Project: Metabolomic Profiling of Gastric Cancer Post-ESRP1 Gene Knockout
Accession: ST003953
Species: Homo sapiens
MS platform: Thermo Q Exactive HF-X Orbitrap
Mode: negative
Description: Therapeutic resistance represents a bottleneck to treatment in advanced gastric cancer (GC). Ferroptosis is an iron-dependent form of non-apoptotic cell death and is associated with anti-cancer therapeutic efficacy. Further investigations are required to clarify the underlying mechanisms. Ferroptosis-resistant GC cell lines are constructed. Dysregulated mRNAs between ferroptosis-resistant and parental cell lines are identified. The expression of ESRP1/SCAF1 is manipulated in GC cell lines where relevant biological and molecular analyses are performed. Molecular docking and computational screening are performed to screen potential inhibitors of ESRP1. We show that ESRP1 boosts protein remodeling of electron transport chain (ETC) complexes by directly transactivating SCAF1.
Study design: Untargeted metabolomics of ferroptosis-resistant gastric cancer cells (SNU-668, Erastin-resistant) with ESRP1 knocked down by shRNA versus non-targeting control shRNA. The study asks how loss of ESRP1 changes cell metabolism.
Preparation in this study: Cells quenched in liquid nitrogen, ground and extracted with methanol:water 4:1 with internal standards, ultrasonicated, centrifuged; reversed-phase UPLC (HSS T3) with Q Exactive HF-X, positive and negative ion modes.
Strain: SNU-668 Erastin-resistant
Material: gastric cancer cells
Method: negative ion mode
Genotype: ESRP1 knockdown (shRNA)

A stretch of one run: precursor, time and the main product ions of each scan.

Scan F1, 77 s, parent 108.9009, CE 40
# high (above 30% of base peak)
50.811, 79.398, 108.901

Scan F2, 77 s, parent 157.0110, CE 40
# low (below 10%)
73.975, 102.988, 114.988, 125.871, 128.900, 129.003, 142.174
# mid (10-30%)
130.982, 138.913
# high (above 30% of base peak)
78.958, 89.023, 96.969

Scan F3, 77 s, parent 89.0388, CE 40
# high (above 30% of base peak)
71.013, 87.008

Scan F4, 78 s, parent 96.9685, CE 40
# mid (10-30%)
96.969
# high (above 30% of base peak)
78.958

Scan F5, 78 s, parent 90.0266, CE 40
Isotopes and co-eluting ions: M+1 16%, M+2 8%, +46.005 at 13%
# high (above 30% of base peak)
90.027

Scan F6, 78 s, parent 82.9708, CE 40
# high (above 30% of base peak)
50.575, 76.042, 80.074

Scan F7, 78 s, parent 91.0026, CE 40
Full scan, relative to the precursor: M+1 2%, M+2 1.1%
# high (above 30% of base peak)
91.028

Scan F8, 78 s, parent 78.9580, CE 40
# low (below 10%)
78.918
# high (above 30% of base peak)
78.958

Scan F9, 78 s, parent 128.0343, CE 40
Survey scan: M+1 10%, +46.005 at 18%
# low (below 10%)
117.071
# mid (10-30%)
88.039
# high (above 30% of base peak)
128.034

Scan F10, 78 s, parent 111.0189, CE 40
# low (below 10%)
56.068
# mid (10-30%)
78.958
# high (above 30% of base peak)
111.019

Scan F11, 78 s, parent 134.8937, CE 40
# low (below 10%)
65.013, 73.041, 93.028, 96.968, 99.925, 108.019, 133.014
# mid (10-30%)
78.958
# high (above 30% of base peak)
92.024, 134.894

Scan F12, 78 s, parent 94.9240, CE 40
# low (below 10%)
94.924
# high (above 30% of base peak)
78.958

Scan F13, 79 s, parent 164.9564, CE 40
# low (below 10%)
89.023, 92.926, 102.111, 119.048, 120.954, 147.044
# mid (10-30%)
136.930
# high (above 30% of base peak)
78.958, 96.969

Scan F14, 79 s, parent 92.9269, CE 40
# low (below 10%)
75.528, 81.255
# high (above 30% of base peak)
92.927

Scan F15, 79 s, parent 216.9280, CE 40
# low (below 10%)
89.023, 120.954, 129.866, 156.914
# mid (10-30%)
96.959, 127.868, 148.949, 168.043, 198.918
# high (above 30% of base peak)
78.958, 96.969

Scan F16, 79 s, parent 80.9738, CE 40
# high (above 30% of base peak)
71.254

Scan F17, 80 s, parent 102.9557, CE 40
# high (above 30% of base peak)
57.033, 72.008, 74.023

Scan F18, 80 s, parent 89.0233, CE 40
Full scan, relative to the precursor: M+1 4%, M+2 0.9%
# low (below 10%)
71.013, 87.008
# high (above 30% of base peak)
89.023

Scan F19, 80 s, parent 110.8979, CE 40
# high (above 30% of base peak)
60.415, 78.958, 108.362, 110.898

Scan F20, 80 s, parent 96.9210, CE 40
# high (above 30% of base peak)
78.958

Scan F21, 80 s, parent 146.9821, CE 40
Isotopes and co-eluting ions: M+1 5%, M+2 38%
# low (below 10%)
66.977
# mid (10-30%)
120.954
# high (above 30% of base peak)
89.023

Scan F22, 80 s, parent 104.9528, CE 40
# high (above 30% of base peak)
50.019, 59.994, 67.059, 76.949

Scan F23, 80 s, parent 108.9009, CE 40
# high (above 30% of base peak)
78.958, 108.901

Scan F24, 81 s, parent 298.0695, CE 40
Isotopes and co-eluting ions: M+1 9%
# low (below 10%)
125.995
# high (above 30% of base peak)
78.958, 96.969, 298.070

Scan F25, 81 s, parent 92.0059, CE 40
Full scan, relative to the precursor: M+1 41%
# high (above 30% of base peak)
92.024

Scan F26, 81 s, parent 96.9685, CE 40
# mid (10-30%)
96.969
# high (above 30% of base peak)
78.958

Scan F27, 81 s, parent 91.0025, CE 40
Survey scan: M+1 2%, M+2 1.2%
# high (above 30% of base peak)
52.143, 80.161, 80.825

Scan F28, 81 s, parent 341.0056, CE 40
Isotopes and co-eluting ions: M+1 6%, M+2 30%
# low (below 10%)
108.020, 150.041, 268.075, 282.082, 303.073, 303.145, 341.005
# high (above 30% of base peak)
135.030, 267.073

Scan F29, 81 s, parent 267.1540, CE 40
# low (below 10%)
92.024, 108.019, 136.033
# high (above 30% of base peak)
135.030

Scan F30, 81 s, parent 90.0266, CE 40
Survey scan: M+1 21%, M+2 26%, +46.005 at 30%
# low (below 10%)
72.698
# high (above 30% of base peak)
90.026

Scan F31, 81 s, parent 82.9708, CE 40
# high (above 30% of base peak)
58.075, 58.247, 80.159

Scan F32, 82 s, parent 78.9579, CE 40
# low (below 10%)
78.918, 78.937, 78.980
# high (above 30% of base peak)
78.958

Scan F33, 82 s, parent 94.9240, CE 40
# high (above 30% of base peak)
78.958

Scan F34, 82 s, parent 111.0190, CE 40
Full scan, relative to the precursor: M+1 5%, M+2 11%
# mid (10-30%)
69.998, 78.958
# high (above 30% of base peak)
111.019

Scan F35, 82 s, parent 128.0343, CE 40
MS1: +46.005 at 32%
# low (below 10%)
58.228
# mid (10-30%)
76.105
# high (above 30% of base peak)
128.034

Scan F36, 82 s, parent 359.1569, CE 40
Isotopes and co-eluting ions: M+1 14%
# mid (10-30%)
63.937, 114.054, 244.132
# high (above 30% of base peak)
96.008, 113.035, 114.019, 128.034, 129.103, 131.046, 135.032, 165.103, 192.977, 209.092, 214.917, 226.119, 303.079, 324.121, 325.112, 341.147

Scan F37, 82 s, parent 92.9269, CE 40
# low (below 10%)
68.486, 76.516, 80.144, 80.155, 87.895
# high (above 30% of base peak)
92.927

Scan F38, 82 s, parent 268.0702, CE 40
# low (below 10%)
92.024, 93.028, 108.019, 137.035
# high (above 30% of base peak)
135.030, 136.033

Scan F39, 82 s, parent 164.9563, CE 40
# low (below 10%)
89.023, 91.885, 120.953, 136.931
# high (above 30% of base peak)
78.958, 96.969

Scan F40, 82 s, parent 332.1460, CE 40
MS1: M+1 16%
# high (above 30% of base peak)
78.958, 139.086, 297.106, 314.137, 332.145
